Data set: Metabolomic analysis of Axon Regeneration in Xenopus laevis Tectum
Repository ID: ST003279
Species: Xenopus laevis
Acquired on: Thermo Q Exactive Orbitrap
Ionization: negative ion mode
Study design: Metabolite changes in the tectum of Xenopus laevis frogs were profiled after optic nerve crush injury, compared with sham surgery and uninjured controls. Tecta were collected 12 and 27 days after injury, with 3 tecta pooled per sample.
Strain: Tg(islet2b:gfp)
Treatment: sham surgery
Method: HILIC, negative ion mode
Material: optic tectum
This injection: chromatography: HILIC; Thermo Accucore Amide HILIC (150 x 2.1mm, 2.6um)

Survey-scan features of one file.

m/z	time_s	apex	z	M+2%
160.917	317	5.8e4	-	-
152.886	317	5.2e4	-	-
171.870	317	4.9e4	-	-
120.927	318	1.9e5	-	-
296.882	319	3.9e4	-	-
214.135	321	5.5e5	-	-
82.953	321	3.7e5	-	-
132.867	321	1.2e5	-	-
217.030	322	2.4e5	-	-
108.901	323	4.6e5	-	-
135.075	323	3.4e5	-	-
104.953	323	1.6e5	-	-
140.985	323	1.2e5	-	-
166.860	323	5.7e4	-	-
168.857	323	5.7e4	-	-
162.842	323	5.4e4	-	-
242.790	323	4.1e4	-	-
156.886	323	4.1e4	-	-
190.861	323	3.7e4	-	-
189.931	324	2.1e5	-	-
169.873	324	6.3e4	-	-
132.953	324	3.5e4	-	-
208.934	325	3.6e5	-	-
172.083	325	1.7e5	-	-
210.931	325	1.2e5	-	-
163.840	325	1.2e5	-	-
142.974	325	9.2e4	-	-
105.018	326	5.8e5	-	-
91.015	326	7.4e4	-	-
90.990	326	5.7e4	-	-
300.749	326	3.7e4	-	-
226.816	326	3.4e4	-	-
199.805	327	5.1e5	-	-
194.905	327	4.5e5	-	-
201.802	327	1.1e5	-	-
193.815	327	5.4e4	-	-
138.895	327	4.2e4	-	-
89.023	328	7.4e5	-	-
150.889	328	1.9e5	-	-
136.107	328	1.6e5	-	-
174.094	328	1.2e5	-	-
156.056	328	1.2e5	-	-
90.993	328	8.2e4	-	-
152.886	328	7.7e4	-	-
118.926	328	6.7e4	-	-
91.011	328	5.9e4	-	-
286.912	328	5.2e4	-	-
256.920	328	4.3e4	-	-
157.900	328	3.5e4	-	-
221.053	329	5.8e5	-	-
102.956	329	5.2e5	-	-
225.061	329	2.9e5	-	-
174.955	329	2.6e5	-	-
94.924	329	1.9e5	-	-
135.970	329	1.2e5	-	-
128.034	329	1.1e5	-	-
91.014	329	8.3e4	-	-
90.998	329	5.8e4	-	-
321.211	329	4.9e4	-	-
236.033	329	4.4e4	-	-
209.934	329	3.8e4	-	-
179.055	330	5.0e5	-	-
180.066	330	5.6e4	-	-
270.880	330	4.4e4	-	-
96.921	330	4.2e4	-	-
174.886	330	4.1e4	-	-
272.884	330	3.9e4	-	-
113.925	331	6.5e5	-	-
245.043	331	6.2e5	-	-
142.928	331	6.1e5	-	-
99.925	331	6.0e5	-	-
134.896	331	4.6e5	-	-
173.084	331	4.4e5	-	-
123.901	331	4.2e5	-	-
117.918	331	4.1e5	-	-
188.949	331	3.1e5	-	-
133.923	331	2.6e5	-	-
136.107	331	2.5e5	-	-
263.018	331	2.4e5	-	-
138.889	331	2.2e5	-	-
158.938	331	1.9e5	-	-
247.040	331	1.9e5	-	-
125.899	331	1.9e5	1	23
307.990	331	1.7e5	-	-
206.013	331	1.4e5	-	-
100.932	331	1.3e5	-	-
242.052	331	1.3e5	-	-
130.928	331	1.2e5	-	-
125.898	331	1.1e5	-	-
293.029	331	1.1e5	-	-
265.015	331	1.0e5	-	-
115.922	331	9.5e4	-	-
318.019	331	8.9e4	-	-
256.050	331	8.7e4	-	-
173.094	331	8.6e4	-	-
160.918	331	7.7e4	-	-
162.902	331	6.2e4	-	-
167.931	331	5.7e4	-	-
262.120	331	4.7e4	-	-
235.084	331	4.6e4	-	-
105.959	331	4.6e4	-	-
189.949	331	4.1e4	-	-
280.068	331	4.0e4	-	-
278.982	331	3.8e4	-	-
130.086	331	3.6e4	-	-
264.935	332	1.3e5	-	-
280.909	332	5.5e4	-	-
186.918	332	4.2e4	-	-
328.839	332	3.4e4	-	-
104.953	334	2.9e5	-	-
150.886	334	5.0e4	-	-
112.982	334	4.7e4	-	-
293.049	335	1.8e5	-	-
299.069	335	1.1e5	-	-
323.060	335	4.8e4	-	-
142.928	336	3.6e5	-	-
131.915	336	1.2e5	-	-
185.021	336	9.2e4	-	-
269.038	336	5.9e4	-	-
316.171	336	5.2e4	-	-
75.007	338	4.3e5	-	-
135.075	338	4.2e5	-	-
129.055	338	1.6e5	-	-
246.047	339	4.1e4	-	-
140.985	340	1.4e5	-	-
222.046	340	3.4e4	-	-
128.034	341	3.3e5	1	-
101.023	341	1.4e5	-	-
118.040	341	6.2e4	-	-
152.995	341	3.3e4	-	-
196.022	342	6.3e4	-	-
217.030	343	7.1e5	-	-
99.925	343	4.2e5	-	-
114.017	343	3.5e5	-	-
142.928	343	2.9e5	-	-
119.034	343	2.7e5	1	-
132.899	343	1.9e5	-	-
161.045	343	1.6e5	-	-
132.867	343	1.3e5	-	-
172.091	343	1.3e5	-	-
172.084	343	1.2e5	-	-
135.970	343	1.1e5	-	-
92.033	343	9.7e4	-	-
220.049	343	9.0e4	-	-
204.095	343	7.3e4	-	-
184.072	343	7.0e4	-	-
124.006	343	5.3e4	-	-
105.037	343	5.1e4	-	-
144.925	343	4.3e4	-	-
227.066	343	3.4e4	-	-
131.034	344	8.7e4	-	-
71.013	344	4.9e4	-	-
136.862	344	4.8e4	-	-
91.018	344	3.4e4	-	-
209.066	345	4.9e5	1	-
101.023	345	1.6e5	-	-
255.072	345	1.6e5	-	-
187.097	345	8.0e4	-	-
217.030	346	6.2e5	-	-
223.050	346	4.0e5	-	-
104.953	346	3.4e5	-	-
113.023	346	1.1e5	-	-
194.988	346	1.0e5	-	-
167.065	346	9.4e4	-	-
123.047	346	7.4e4	-	-
90.991	346	6.4e4	-	-
230.078	346	6.1e4	-	-
366.875	346	4.4e4	-	-
149.054	346	4.2e4	-	-
90.979	347	4.4e4	-	-
308.099	347	3.9e4	-	-
526.856	347	3.3e4	-	-
262.976	348	1.2e5	-	-
90.994	348	1.0e5	-	-
129.975	348	8.8e4	-	-
91.011	348	8.5e4	-	-
83.024	348	8.0e4	-	-
91.011	348	7.7e4	-	-
149.045	348	5.5e4	-	-
136.051	348	4.3e4	-	-
116.971	348	4.0e4	-	-
99.925	349	3.7e5	-	-
91.026	349	5.7e4	-	-
380.852	349	4.4e4	-	-
286.862	349	4.3e4	-	-
288.859	349	4.2e4	-	-
414.925	349	3.5e4	-	-
174.955	350	2.3e5	-	-
101.023	350	1.5e5	-	-
90.994	350	1.2e5	-	-
254.906	350	1.2e5	-	-
244.877	350	6.0e4	-	-
346.938	350	4.4e4	-	-
376.904	350	3.9e4	-	-
181.976	350	3.4e4	-	-
104.953	351	4.2e5	-	-
75.007	351	3.9e5	-	-
264.935	351	2.2e5	-	-
189.931	351	1.8e5	-	-
332.922	351	1.8e5	-	-
129.055	351	1.6e5	-	-
322.893	351	1.3e5	-	-
196.947	351	1.3e5	-	-
240.929	351	1.3e5	-	-
296.891	351	1.1e5	-	-
134.046	351	1.0e5	-	-
390.881	351	9.4e4	-	-
230.900	351	8.8e4	-	-
160.915	351	6.3e4	-	-
442.895	351	6.0e4	-	-
348.896	351	5.0e4	-	-
207.051	351	4.4e4	-	-
131.070	351	4.0e4	-	-
406.855	351	3.7e4	-	-
382.849	351	3.6e4	-	-
416.884	351	3.5e4	-	-
238.932	352	4.0e5	-	-
170.944	352	2.6e5	-	-
164.102	352	1.6e5	-	-
228.903	352	1.2e5	-	-
117.018	352	1.2e5	-	-
330.964	352	1.0e5	-	-
143.034	352	9.0e4	-	-
98.024	352	8.3e4	-	-
298.888	352	7.3e4	-	-
116.034	352	6.8e4	-	-
312.865	352	6.0e4	-	-
126.030	352	5.3e4	-	-
242.944	352	5.0e4	-	-
256.903	352	4.9e4	-	-
252.947	352	4.5e4	-	-
314.862	352	4.2e4	-	-
125.023	352	4.0e4	-	-
338.867	352	3.8e4	-	-
336.909	352	3.7e4	-	-
127.014	352	3.6e4	-	-
80.974	353	3.6e5	-	-
103.039	353	5.9e4	-	-
468.897	353	5.9e4	-	-
324.891	353	5.8e4	-	-
220.871	353	4.4e4	-	-
246.874	353	4.1e4	-	-
278.950	353	3.7e4	-	-
388.923	353	3.5e4	-	-
248.961	354	7.2e5	1	2
104.953	354	3.8e5	-	-
374.907	354	1.1e5	-	-
400.910	354	8.6e4	-	-
172.941	354	8.6e4	-	-
308.917	354	7.7e4	-	-
364.878	354	6.3e4	-	-
162.912	354	4.1e4	-	-
432.866	354	3.8e4	-	-
316.948	356	3.7e5	1	-
384.936	356	1.4e5	-	-
452.923	356	7.7e4	-	-
458.869	356	6.2e4	-	-
510.882	356	3.9e4	-	-
520.911	356	3.6e4	-	-
135.075	357	4.8e5	-	-
306.919	357	2.4e5	-	-
192.928	357	1.1e5	-	-
320.935	357	5.4e4	-	-
137.091	357	4.5e4	-	-
448.840	357	3.8e4	-	-
105.018	358	6.5e5	-	-
129.055	358	1.6e5	-	-
130.061	358	7.6e4	-	-
398.951	358	5.4e4	-	-
112.039	358	4.5e4	-	-
218.874	358	3.9e4	-	-
185.076	361	5.8e5	-	-
239.077	361	4.7e4	-	-
135.894	362	6.3e5	-	-
157.011	362	5.2e5	1	-
142.928	362	3.9e5	-	-
131.915	362	2.5e5	-	-
135.970	362	2.5e5	-	-
133.923	362	1.9e5	-	-
210.098	362	1.5e5	-	-
150.941	362	1.5e5	-	-
132.867	362	1.5e5	-	-
192.051	362	1.3e5	-	-
219.992	362	1.3e5	-	-
146.045	362	1.2e5	-	-
100.932	362	1.1e5	-	-
100.925	362	1.0e5	-	-
129.975	362	1.0e5	-	-
156.056	362	8.8e4	-	-
178.071	362	5.4e4	-	-
148.043	362	4.8e4	-	-
136.862	362	4.4e4	-	-
125.899	362	4.2e4	-	-
105.959	362	3.6e4	-	-
274.105	362	3.4e4	-	-
238.932	363	2.5e5	-	-
292.987	363	3.9e4	-	-
135.075	364	4.1e5	-	-
104.953	366	2.5e5	-	-
218.963	366	1.2e5	-	-
160.918	366	5.3e4	-	-
255.128	366	4.1e4	-	-
264.136	366	3.5e4	-	-
82.953	367	5.7e5	-	-
84.950	367	2.2e5	-	-
188.949	367	1.5e5	-	-
194.967	367	1.4e5	-	-
129.975	367	1.2e5	-	-
112.983	367	1.0e5	-	-
132.867	367	7.7e4	-	-
152.938	367	5.7e4	-	-
135.029	367	3.5e4	-	-
116.920	368	6.4e5	-	-
269.088	369	6.8e5	1	2
254.125	369	4.4e5	-	-
275.108	369	3.4e5	-	-
182.022	369	2.5e5	-	-
172.083	369	1.3e5	-	-
299.154	369	3.8e4	-	-
115.922	369	3.8e4	-	-
200.069	370	3.0e5	1	31
131.915	370	3.0e5	-	-
194.967	370	2.0e5	-	-
135.970	370	2.0e5	-	-
201.038	370	1.7e5	-	-
299.099	370	1.5e5	-	-
236.078	370	1.2e5	-	-
224.999	370	6.4e4	-	-
104.953	371	2.1e5	-	-
198.049	371	1.8e5	-	-
82.971	371	9.3e4	-	-
154.027	371	3.7e4	-	-
208.119	371	3.3e4	-	-
136.892	372	2.3e5	-	-
129.055	372	1.6e5	-	-
188.020	372	6.2e4	-	-
266.037	372	4.2e4	-	-
165.022	372	4.1e4	-	-
232.925	372	3.2e4	-	-
221.053	373	6.5e5	-	-
88.039	373	1.4e5	-	-
172.957	373	1.2e5	-	-
189.931	375	5.4e5	-	-
113.925	375	4.1e5	-	-
146.965	375	4.0e5	-	-
119.946	375	3.5e5	-	-
249.942	375	3.4e5	-	-
142.928	375	3.3e5	-	-
106.040	375	3.2e5	-	-
174.955	375	2.9e5	-	-
117.918	375	2.5e5	-	-
231.932	375	2.2e5	-	-
194.103	375	2.2e5	-	-
158.938	375	2.1e5	-	-
192.928	375	2.0e5	-	-
286.081	375	1.9e5	-	-
145.941	375	1.9e5	-	-
132.867	375	1.7e5	-	-
160.841	375	1.7e5	-	-
94.924	375	1.7e5	-	-
150.889	375	1.5e5	-	-
162.838	375	1.5e5	-	-
138.889	375	1.5e5	-	-
134.046	375	1.3e5	-	-
169.873	375	1.2e5	-	-
242.052	375	1.1e5	-	-
165.001	375	1.0e5	-	-
307.990	375	1.0e5	-	-
145.926	375	9.9e4	-	-
179.902	375	9.8e4	-	-
151.025	375	8.8e4	-	-
152.883	375	6.6e4	-	-
257.919	375	6.4e4	-	-
248.072	375	6.0e4	-	-
162.982	375	5.9e4	-	-
150.886	375	5.5e4	-	-
178.977	375	4.8e4	-	-
135.075	377	5.7e5	-	-
129.055	377	1.9e5	-	-
83.024	377	9.6e4	-	-
190.928	379	1.4e5	-	-
332.048	379	6.6e4	-	-
134.071	379	4.3e4	-	-
131.915	380	2.9e5	-	-
245.099	380	4.4e4	-	-
264.061	381	2.6e5	1	-
135.970	381	1.7e5	-	-
191.019	381	1.2e5	-	-
135.075	382	5.2e5	-	-
254.032	382	1.4e5	-	-
91.011	382	8.0e4	-	-
90.994	382	6.6e4	-	-
91.018	382	4.7e4	-	-
298.151	383	2.0e5	-	-
100.925	383	1.5e5	-	-
308.087	383	1.0e5	-	-
197.069	383	7.0e4	-	-
256.029	383	3.8e4	-	-
172.084	384	1.4e5	-	-
376.137	384	3.8e4	-	-
